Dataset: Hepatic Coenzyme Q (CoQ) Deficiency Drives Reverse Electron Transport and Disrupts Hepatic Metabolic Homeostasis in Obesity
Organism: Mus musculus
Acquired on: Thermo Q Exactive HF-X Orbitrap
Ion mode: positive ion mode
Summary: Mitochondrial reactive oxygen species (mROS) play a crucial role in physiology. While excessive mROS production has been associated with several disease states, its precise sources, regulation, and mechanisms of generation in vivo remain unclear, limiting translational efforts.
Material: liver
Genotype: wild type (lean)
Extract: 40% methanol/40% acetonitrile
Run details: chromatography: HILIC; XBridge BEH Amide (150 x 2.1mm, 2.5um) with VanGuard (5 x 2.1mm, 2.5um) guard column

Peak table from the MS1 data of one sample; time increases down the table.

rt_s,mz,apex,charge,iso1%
447,433.284,3.7e4,-,-
447,161.130,3.4e4,-,-
447,195.073,2.2e4,-,-
447,140.999,2.1e4,-,-
448,362.095,2.1e5,1,8
448,316.163,2.0e5,-,-
448,277.084,1.9e5,2,26
448,322.030,1.3e5,-,-
448,449.991,1.1e5,-,-
448,410.963,9.7e4,-,-
448,794.800,8.8e4,-,-
448,296.057,8.6e4,-,-
448,451.990,7.8e4,-,-
448,621.722,7.5e4,2,38
448,772.317,7.1e4,-,-
448,489.661,6.7e4,-,-
448,749.772,6.5e4,-,-
448,253.239,3.0e4,-,-
448,263.135,2.8e4,-,-
448,536.969,2.6e4,-,-
448,619.199,2.5e4,-,-
448,412.961,2.4e4,-,-
448,464.108,2.3e4,-,-
450,198.975,1.2e5,-,-
450,559.177,8.3e4,-,-
450,281.089,6.3e4,-,-
450,336.050,4.9e4,-,-
450,105.105,4.0e4,-,-
450,166.063,3.0e4,-,-
450,71.073,2.9e4,-,-
450,283.100,2.9e4,-,-
450,241.100,2.4e4,-,-
450,197.130,2.4e4,-,-
451,336.088,2.0e5,-,-
451,302.074,1.3e5,-,-
451,378.060,9.4e4,-,-
451,240.181,4.1e4,-,-
451,362.084,4.0e4,-,-
451,171.113,2.4e4,-,-
451,470.126,2.4e4,-,-
